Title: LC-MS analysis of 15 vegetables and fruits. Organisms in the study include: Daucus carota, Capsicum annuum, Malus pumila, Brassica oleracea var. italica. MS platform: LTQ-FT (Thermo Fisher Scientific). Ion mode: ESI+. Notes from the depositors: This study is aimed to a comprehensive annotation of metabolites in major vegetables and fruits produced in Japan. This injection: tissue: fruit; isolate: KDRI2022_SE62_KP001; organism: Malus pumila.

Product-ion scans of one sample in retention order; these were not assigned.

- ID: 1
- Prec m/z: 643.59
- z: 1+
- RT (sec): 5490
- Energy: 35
625.40 999 / 307.03 508 / 569.26 406 /
495.30 372 / 607.45 369 / 379.22 318 /
335.59 307 / 583.13 301 / 597.43 282 /
492.44 280 / 626.15 277 / 420.04 274 /
594.43 243 / 555.35 229 / 608.44 221 /
469.10 210 / 613.03 208 / 441.53 206 /
423.39 203 / 319.35 194 / 345.53 185 /
523.38 185 / 471.40 174 / 479.29 169 /
539.44 168 / 403.50 165 / 347.11 162 /
282.03 160 / 593.33 152 / 400.47 144 /
481.47 138 / 195.20 126 / 552.03 122 /
200.02 118 / 193.23 118 / 634.90 116

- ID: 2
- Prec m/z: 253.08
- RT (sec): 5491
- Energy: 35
151.01 999 / 235.19 710 / 253.05 486 /
225.08 249 / 217.03 161 / 194.79 135 /
123.03 131 / 193.05 131 / 197.07 118 /
189.12 117 / 176.98 81 / 199.05 78 /
237.77 72 / 183.09 69 / 133.02 65 /
108.85 64 / 128.94 58 / 78.68 57 /
102.91 56 / 210.97 54 / 174.89 48 /
152.01 46 / 223.96 45 / 195.86 41 /
165.06 40 / 167.12 37 / 126.80 36 /
96.93 35 / 185.00 32 / 212.18 31 /
207.00 26 / 239.03 25 / 104.99 23 /
179.14 20

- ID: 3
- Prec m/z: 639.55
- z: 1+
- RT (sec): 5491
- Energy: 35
621.49 999 / 407.04 725 / 389.24 703 /
371.11 260 / 387.20 259 / 622.23 201 /
603.52 143 / 467.50 129 / 611.73 118 /
629.93 109 / 279.14 102 / 406.42 101 /
607.59 98 / 369.22 87 / 301.27 85 /
458.54 80 / 349.40 79 / 491.48 79 /
403.53 78 / 339.02 74 / 249.22 74 /
277.23 73 / 579.40 73 / 595.53 69 /
189.10 66 / 590.32 65 / 593.36 64 /
565.38 60 / 204.96 57 / 490.38 57 /
437.27 56 / 313.34 54 / 419.33 54 /
381.36 53 / 597.87 53 / 436.05 53

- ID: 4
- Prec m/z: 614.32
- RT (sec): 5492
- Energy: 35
597.34 999 / 596.42 666 / 595.61 553 /
579.39 412 / 572.40 396 / 307.49 286 /
578.41 267 / 568.27 259 / 518.53 255 /
573.17 241 / 447.49 228 / 305.29 227 /
567.60 222 / 549.69 220 / 357.12 218 /
560.59 208 / 334.62 196 / 553.57 183 /
352.45 170 / 529.26 153 / 336.79 153 /
542.65 151 / 245.60 143 / 351.47 141 /
565.84 140 / 509.51 134 / 504.69 133 /
502.69 131 / 526.29 129 / 535.00 126 /
471.69 124 / 323.00 118 / 440.44 118 /
584.49 118 / 283.33 117 / 256.20 115

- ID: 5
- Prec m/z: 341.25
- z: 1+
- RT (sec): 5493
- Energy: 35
325.18 999 / 301.15 66 / 307.23 57 /
122.99 37 / 108.98 33 / 249.18 28 /
175.09 25 / 247.13 25

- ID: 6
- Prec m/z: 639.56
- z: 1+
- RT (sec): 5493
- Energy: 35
389.14 999 / 621.40 676 / 406.95 562 /
387.32 315 / 371.24 199 / 611.78 191 /
369.14 165 / 507.31 101 / 593.54 95 /
447.39 90 / 498.70 88 / 523.40 88 /
580.56 84 / 391.31 78 / 357.23 76 /
443.44 74 / 608.90 72 / 551.18 68 /
539.77 61 / 405.26 61 / 205.03 61 /
609.65 60 / 565.40 60 / 277.14 59 /
475.58 57 / 429.71 57 / 329.27 56 /
323.25 54 / 521.36 54 / 389.89 54 /
439.54 51 / 622.30 48 / 297.12 47 /
605.40 47 / 603.33 46 / 431.42 44

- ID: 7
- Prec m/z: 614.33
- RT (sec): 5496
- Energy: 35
578.96 999 / 596.60 961 / 568.20 807 /
555.05 796 / 573.13 715 / 597.47 679 /
465.42 645 / 595.80 632 / 305.36 492 /
572.02 472 / 565.05 440 / 357.04 424 /
517.55 400 / 614.62 381 / 567.52 380 /
283.21 372 / 426.28 365 / 573.74 353 /
213.22 330 / 399.52 321 / 314.24 314 /
471.41 310 / 359.14 306 / 563.58 290 /
500.50 287 / 553.42 286 / 250.02 282 /
334.30 282 / 525.29 278 / 512.48 275 /
280.49 271 / 487.47 268 / 569.47 256 /
387.32 241 / 191.16 231 / 482.18 224

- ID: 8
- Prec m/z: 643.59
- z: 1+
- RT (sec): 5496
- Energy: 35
625.43 999 / 335.30 466 / 609.27 313 /
447.51 268 / 626.26 261 / 626.89 258 /
569.45 250 / 446.02 182 / 325.28 168 /
439.38 162 / 624.46 150 / 601.16 148 /
483.21 146 / 485.23 145 / 599.42 139 /
583.53 139 / 580.57 138 / 433.15 128 /
368.79 127 / 409.16 125 / 371.04 118 /
284.30 115 / 620.74 111 / 338.07 104 /
597.35 103 / 393.14 101 / 281.07 100 /
427.24 98 / 514.43 98 / 285.16 97 /
295.11 94 / 269.22 91 / 311.19 91 /
529.85 90 / 513.47 88 / 374.59 87

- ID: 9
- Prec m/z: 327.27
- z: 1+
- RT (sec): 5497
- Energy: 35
310.19 999 / 250.15 65 / 282.22 62 /
292.25 48 / 129.01 45 / 214.15 42 /
228.19 33 / 156.04 26 / 129.85 23 /
227.20 22 / 144.07 21 / 213.07 20 /
154.99 20

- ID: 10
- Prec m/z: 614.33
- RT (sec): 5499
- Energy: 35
596.58 999 / 595.82 518 / 597.36 516 /
573.12 455 / 574.89 311 / 453.37 238 /
383.35 206 / 433.46 206 / 434.23 197 /
353.17 181 / 565.25 180 / 532.98 169 /
307.33 166 / 463.22 164 / 579.48 157 /
598.22 154 / 391.42 134 / 415.23 134 /
517.66 133 / 440.60 126 / 561.49 123 /
483.33 115 / 570.30 110 / 454.35 108 /
614.32 106 / 410.26 105 / 586.72 101 /
306.62 101 / 335.30 97 / 484.33 95 /
491.35 89 / 315.04 89 / 567.77 87 /
296.06 86 / 282.20 85 / 323.01 85

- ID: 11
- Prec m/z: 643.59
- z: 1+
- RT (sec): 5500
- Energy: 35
625.17 999 / 597.14 569 / 626.45 539 /
497.19 378 / 335.66 355 / 459.19 246 /
370.88 245 / 453.31 228 / 457.38 219 /
553.27 216 / 569.38 213 / 583.41 212 /
616.77 204 / 606.76 189 / 590.27 177 /
325.30 176 / 381.25 175 / 485.17 160 /
447.29 160 / 336.53 150 / 249.05 145 /
267.16 142 / 213.21 141 / 283.06 141 /
237.14 137 / 513.34 136 / 475.04 135 /
608.04 131 / 323.42 131 / 585.51 129 /
578.39 127 / 593.67 126 / 362.96 122 /
361.21 119 / 369.44 115 / 289.27 113

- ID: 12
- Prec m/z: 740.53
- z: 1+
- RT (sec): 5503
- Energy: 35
599.66 999 / 599.01 274 / 722.67 45

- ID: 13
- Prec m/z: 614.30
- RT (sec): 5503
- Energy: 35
596.49 999 / 555.98 592 / 578.46 564 /
595.34 506 / 572.62 446 / 568.40 437 /
554.01 408 / 307.51 371 / 506.21 368 /
555.05 364 / 597.27 349 / 533.20 330 /
393.00 323 / 573.38 316 / 363.54 312 /
571.83 307 / 408.01 300 / 466.00 285 /
461.42 280 / 521.13 256 / 282.36 251 /
280.95 248 / 325.04 236 / 565.55 227 /
526.50 216 / 569.61 212 / 567.53 210 /
566.42 202 / 547.35 201 / 585.66 195 /
357.28 194 / 253.37 193 / 349.29 190 /
557.39 187 / 244.76 187 / 584.89 185

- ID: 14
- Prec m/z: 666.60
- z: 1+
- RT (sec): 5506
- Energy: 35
648.43 999 / 649.50 554 / 592.25 285 /
552.37 268 / 519.76 245 / 635.14 243 /
311.45 206 / 638.53 179 / 599.17 174 /
607.18 173 / 309.30 163 / 579.61 159 /
595.39 145 / 336.23 142 / 239.04 140 /
568.95 131 / 532.37 129 / 614.05 118 /
596.71 113 / 420.51 106 / 441.17 101 /
557.40 97 / 418.50 97 / 520.63 97 /
351.38 96 / 608.55 96 / 466.05 95 /
449.00 90 / 280.24 90 / 495.56 88 /
256.83 85 / 631.48 82 / 620.73 81 /
327.12 80 / 431.35 80 / 609.55 78

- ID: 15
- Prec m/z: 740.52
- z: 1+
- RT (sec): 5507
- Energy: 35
599.47 999 / 478.29 21

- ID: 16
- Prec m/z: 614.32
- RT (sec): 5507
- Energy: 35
596.55 999 / 578.70 814 / 572.35 761 /
561.09 558 / 282.74 480 / 595.73 432 /
444.55 415 / 533.03 378 / 581.27 358 /
309.06 343 / 261.28 339 / 582.45 320 /
597.60 309 / 265.13 308 / 569.78 285 /
484.38 283 / 573.23 272 / 351.29 254 /
308.27 253 / 281.65 238 / 386.25 227 /
595.05 225 / 510.68 215 / 254.51 204 /
555.33 199 / 558.13 198 / 297.24 196 /
433.37 187 / 565.26 181 / 553.87 174 /
368.28 167 / 459.51 165 / 418.25 165 /
464.55 164 / 295.21 163 / 468.72 160

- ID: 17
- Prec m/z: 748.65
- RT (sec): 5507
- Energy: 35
730.42 999 / 731.31 274 / 470.47 193 /
358.44 145 / 250.27 143 / 386.01 138 /
418.65 130 / 560.09 125 / 571.49 94 /
653.73 93 / 688.80 92 / 327.24 87 /
702.24 87 / 635.99 84 / 722.83 84 /
300.29 81 / 572.38 81 / 687.96 80 /
717.28 80 / 453.20 79 / 471.39 78 /
705.56 77 / 353.03 70 / 748.92 67 /
698.82 66 / 682.43 64 / 638.02 62 /
279.95 58 / 713.21 52 / 589.75 52 /
632.13 51 / 460.92 51 / 618.50 51 /
506.28 50 / 591.56 49 / 500.25 48

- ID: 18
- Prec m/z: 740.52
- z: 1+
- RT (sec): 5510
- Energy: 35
599.55 999 / 598.89 146 / 722.28 22

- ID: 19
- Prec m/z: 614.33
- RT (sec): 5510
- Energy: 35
597.27 999 / 596.32 804 / 573.29 611 /
595.68 529 / 567.74 505 / 572.24 502 /
571.01 487 / 546.97 465 / 374.84 438 /
349.58 412 / 529.52 396 / 509.76 369 /
480.51 364 / 586.06 361 / 334.03 357 /
289.23 336 / 523.69 328 / 307.57 322 /
568.80 314 / 331.56 308 / 223.57 302 /
393.47 285 / 420.25 272 / 578.66 271 /
579.45 251 / 282.30 250 / 590.83 249 /
217.28 224 / 487.95 223 / 371.21 221 /
441.29 221 / 564.52 218 / 534.62 216 /
539.05 203 / 325.00 200 / 361.36 199

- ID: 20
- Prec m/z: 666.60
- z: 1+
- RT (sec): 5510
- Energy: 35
648.50 999 / 649.27 988 / 647.88 946 /
353.28 642 / 517.02 585 / 606.54 556 /
609.84 532 / 520.69 522 / 578.48 522 /
481.55 517 / 629.87 502 / 621.43 473 /
630.93 473 / 585.47 463 / 571.00 456 /
311.44 447 / 255.28 426 / 624.82 397 /
620.42 371 / 465.21 363 / 565.69 320 /
273.07 302 / 417.43 302 / 378.43 297 /
594.31 296 / 583.23 296 / 377.50 270 /
550.32 264 / 217.05 261 / 385.91 259 /
605.34 236 / 361.22 234 / 325.60 226 /
370.48 224 / 218.88 219 / 437.60 217

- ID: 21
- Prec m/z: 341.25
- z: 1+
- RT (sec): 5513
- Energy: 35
325.19 999 / 307.22 45 / 301.34 45 /
175.07 33 / 123.01 25 / 108.96 24 /
300.63 23

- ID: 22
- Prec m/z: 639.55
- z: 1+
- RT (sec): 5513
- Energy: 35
621.49 999 / 389.20 640 / 406.94 213 /
371.38 152 / 387.25 134 / 611.66 127 /
603.24 109 / 449.51 85 / 467.36 83 /
319.42 72 / 553.43 71 / 427.16 71 /
433.38 67 / 543.71 65 / 341.46 64 /
545.37 59 / 565.11 58 / 204.87 57 /
465.30 55 / 218.60 54 / 485.62 53 /
579.34 52 / 453.46 51 / 279.29 46 /
295.00 45 / 605.24 45 / 447.42 44 /
607.49 42 / 417.43 42 / 385.34 41 /
235.11 41 / 361.09 41 / 369.41 40 /
359.47 38 / 195.27 38 / 353.34 37

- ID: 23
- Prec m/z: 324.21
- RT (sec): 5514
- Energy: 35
268.13 999 / 212.06 30

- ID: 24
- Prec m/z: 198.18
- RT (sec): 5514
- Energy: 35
96.92 999 / 82.87 884 / 106.90 666 /
120.95 577 / 68.85 561 / 94.99 484 /
92.99 459 / 110.99 429 / 80.96 422 /
113.98 385 / 99.99 283 / 180.15 233 /
128.01 231 / 78.82 219 / 71.95 201 /
163.05 195 / 85.90 192 / 66.95 189 /
124.96 178 / 84.98 177 / 109.01 156 /
142.03 133 / 70.91 129 / 181.09 112 /
139.09 110 / 124.33 106 / 138.00 92 /
156.03 90 / 134.95 88 / 110.23 64 /
123.06 61 / 157.02 50 / 99.09 48 /
170.09 44 / 137.19 38 / 133.02 37

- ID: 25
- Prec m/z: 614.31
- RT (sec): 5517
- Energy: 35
596.45 999 / 572.54 936 / 597.36 669 /
578.51 430 / 595.70 399 / 283.18 383 /
521.13 345 / 579.46 341 / 324.39 340 /
482.51 309 / 359.18 300 / 178.75 298 /
520.16 298 / 573.39 298 / 565.06 295 /
433.20 285 / 347.35 268 / 305.99 265 /
553.39 265 / 281.73 254 / 254.97 246 /
282.39 236 / 395.44 232 / 592.67 210 /
438.50 209 / 568.19 208 / 445.20 207 /
356.97 201 / 323.38 201 / 456.53 196 /
473.31 193 / 571.38 183 / 338.20 177 /
469.29 177 / 554.20 165 / 311.55 165

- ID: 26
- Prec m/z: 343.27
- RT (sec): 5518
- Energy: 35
325.17 999 / 307.25 40 / 249.07 38 /
109.05 34 / 301.23 33 / 255.15 30 /
123.10 29 / 247.24 24

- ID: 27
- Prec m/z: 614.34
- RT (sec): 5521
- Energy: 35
596.49 999 / 595.66 500 / 597.32 482 /
568.64 429 / 333.38 378 / 572.35 368 /
578.54 362 / 561.09 315 / 573.19 240 /
516.71 219 / 281.20 204 / 539.90 203 /
434.96 202 / 283.35 200 / 525.75 193 /
398.24 181 / 298.97 164 / 467.57 162 /
526.68 161 / 397.01 154 / 586.51 145 /
579.21 143 / 359.33 141 / 211.23 140 /
356.02 138 / 391.54 138 / 425.12 137 /
583.38 126 / 533.46 126 / 514.76 125 /
431.15 125 / 577.43 124 / 461.40 122 /
192.95 114 / 567.74 113 / 205.16 108

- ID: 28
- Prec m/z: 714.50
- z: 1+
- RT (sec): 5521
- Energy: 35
573.44 999 / 696.69 61 / 695.82 45 /
670.60 32

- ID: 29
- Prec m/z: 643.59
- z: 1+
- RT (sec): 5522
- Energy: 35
625.34 999 / 335.66 455 / 395.34 264 /
643.68 228 / 351.21 219 / 569.00 219 /
363.21 206 / 555.35 152 / 468.56 134 /
523.23 128 / 427.08 126 / 321.39 120 /
311.27 119 / 336.51 119 / 575.66 111 /
626.61 110 / 614.58 102 / 435.46 95 /
416.44 92 / 511.36 92 / 323.26 88 /
497.29 87 / 472.29 82 / 612.60 80 /
203.07 80 / 544.68 79 / 513.06 76 /
285.11 76 / 584.28 75 / 479.44 73 /
585.65 73 / 197.27 71 / 222.89 69 /
597.47 68 / 383.22 60 / 339.39 59

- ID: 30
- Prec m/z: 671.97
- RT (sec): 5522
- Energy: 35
653.34 999 / 654.56 345 / 497.66 330 /
567.13 262 / 635.91 160 / 255.10 158 /
431.41 140 / 541.45 132 / 624.00 128 /
326.37 115 / 419.07 109 / 628.28 104 /
265.31 99 / 463.48 99 / 398.37 96 /
371.14 94 / 571.21 88 / 383.02 85 /
362.63 83 / 495.25 82 / 612.40 82 /
436.32 77 / 295.40 74 / 506.36 72 /
581.26 69 / 421.02 68 / 441.57 67 /
309.11 67 / 540.02 67 / 345.30 66 /
482.70 65 / 457.14 63 / 586.28 62 /
427.52 61 / 625.53 57 / 285.29 55

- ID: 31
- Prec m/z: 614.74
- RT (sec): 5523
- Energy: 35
579.26 999 / 597.38 765 / 596.61 586 /
565.37 290 / 554.59 282 / 321.36 254 /
555.44 249 / 572.05 224 / 349.32 191 /
547.42 181 / 534.31 180 / 543.21 171 /
443.19 164 / 561.14 158 / 583.06 152 /
614.49 144 / 573.09 144 / 459.74 143 /
280.46 141 / 569.40 140 / 560.31 139 /
236.97 132 / 525.37 131 / 357.27 131 /
485.57 118 / 387.38 117 / 236.11 107 /
557.33 104 / 210.96 104 / 399.53 96 /
278.61 96 / 277.03 96 / 393.19 94 /
333.43 93 / 355.30 93 / 582.40 92

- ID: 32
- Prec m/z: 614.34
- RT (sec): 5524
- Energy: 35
596.53 999 / 572.38 766 / 595.67 577 /
565.21 401 / 560.80 380 / 554.62 342 /
568.09 335 / 579.02 330 / 509.94 322 /
396.15 321 / 597.58 313 / 415.26 305 /
352.46 287 / 435.16 283 / 283.26 258 /
555.36 236 / 351.70 234 / 582.28 230 /
523.19 214 / 393.19 209 / 573.10 195 /
427.33 190 / 468.60 174 / 540.39 174 /
370.19 173 / 550.02 169 / 587.31 161 /
180.08 149 / 301.07 149 / 282.41 147 /
379.48 146 / 577.42 145 / 483.20 144 /
478.50 143 / 511.24 140 / 568.89 140

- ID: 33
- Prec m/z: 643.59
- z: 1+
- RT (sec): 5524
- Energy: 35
625.32 999 / 337.15 378 / 569.40 299 /
486.61 285 / 609.31 256 / 227.32 239 /
335.41 225 / 583.28 203 / 352.79 193 /
522.79 191 / 439.25 168 / 607.59 165 /
408.45 164 / 409.40 159 / 583.91 157 /
567.51 153 / 585.37 151 / 221.06 148 /
599.45 147 / 294.92 144 / 372.15 141 /
455.34 129 / 349.50 129 / 597.40 126 /
557.03 115 / 626.25 114 / 386.41 111 /
378.14 107 / 586.38 106 / 235.43 106 /
399.38 106 / 401.51 104 / 615.89 101 /
602.52 100 / 437.37 99 / 579.56 95

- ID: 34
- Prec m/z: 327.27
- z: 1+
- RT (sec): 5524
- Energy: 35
310.24 999 / 250.23 61 / 292.22 60 /
282.22 59 / 214.10 55 / 309.21 44 /
227.56 42 / 228.21 39 / 213.05 33 /
129.09 29 / 143.01 29 / 144.09 27 /
249.17 26 / 130.03 23 / 156.06 22

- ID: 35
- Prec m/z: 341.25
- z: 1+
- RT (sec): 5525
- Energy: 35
323.23 999 / 173.02 37 / 168.96 34 /
120.98 33 / 295.15 32 / 313.25 31 /
187.01 29 / 305.42 27 / 247.14 27 /
183.07 25 / 223.16 25 / 134.94 23 /
299.28 23 / 142.96 20

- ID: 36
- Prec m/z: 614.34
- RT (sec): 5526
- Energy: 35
595.42 999 / 596.53 888 / 597.41 840 /
539.90 504 / 578.64 456 / 568.57 429 /
555.16 403 / 307.41 392 / 560.30 346 /
411.60 337 / 572.28 335 / 567.55 324 /
573.09 306 / 533.35 278 / 563.29 276 /
493.83 265 / 377.58 260 / 410.69 249 /
350.34 248 / 319.36 244 / 408.48 232 /
476.66 223 / 508.29 220 / 311.39 215 /
577.68 208 / 543.39 208 / 373.37 204 /
491.20 203 / 512.58 200 / 298.19 198 /
586.36 194 / 526.29 190 / 509.98 189 /
314.33 188 / 558.53 188 / 365.15 187

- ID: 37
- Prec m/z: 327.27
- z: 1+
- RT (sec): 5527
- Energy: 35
310.16 999 / 250.21 71 / 292.13 66 /
228.16 54 / 282.24 52 / 214.08 46 /
128.97 34 / 154.82 33 / 213.07 31 /
143.06 27 / 249.37 25 / 227.08 25 /
143.97 23 / 300.31 22

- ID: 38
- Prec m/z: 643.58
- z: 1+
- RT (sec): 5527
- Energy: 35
625.27 999 / 335.43 602 / 607.33 526 /
525.40 397 / 323.18 311 / 589.70 304 /
447.31 254 / 597.54 228 / 415.21 217 /
595.18 212 / 412.35 195 / 612.29 190 /
429.47 181 / 371.96 175 / 292.90 173 /
581.86 173 / 325.21 154 / 239.12 147 /
271.35 141 / 541.56 137 / 555.48 135 /
396.30 135 / 295.24 134 / 439.42 132 /
227.18 120 / 532.98 120 / 249.19 116 /
333.35 116 / 491.09 114 / 513.31 113 /
451.53 111 / 375.42 111 / 247.26 109 /
409.62 107 / 626.80 102 / 373.18 102

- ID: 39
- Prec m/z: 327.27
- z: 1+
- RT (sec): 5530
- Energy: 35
310.18 999 / 282.21 83 / 250.26 74 /
228.15 51 / 214.16 48 / 249.16 38 /
292.33 31 / 154.87 28 / 128.91 27 /
142.90 26 / 227.12 24 / 143.99 24 /
213.14 23 / 311.08 22 / 129.81 22

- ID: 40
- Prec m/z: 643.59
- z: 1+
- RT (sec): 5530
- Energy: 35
625.12 999 / 391.23 292 / 608.28 235 /
555.49 201 / 626.36 185 / 499.29 183 /
311.06 166 / 513.17 148 / 397.46 147 /
325.36 145 / 335.28 141 / 583.46 141 /
597.62 135 / 509.42 134 / 545.45 131 /
517.28 129 / 453.36 124 / 355.06 108 /
195.23 108 / 607.33 105 / 270.94 103 /
598.34 101 / 511.37 100 / 293.12 94 /
585.38 93 / 467.56 92 / 569.25 91 /
410.10 90 / 615.60 89 / 643.76 87 /
213.32 87 / 506.53 87 / 455.35 86 /
387.35 85 / 457.34 82 / 301.19 80
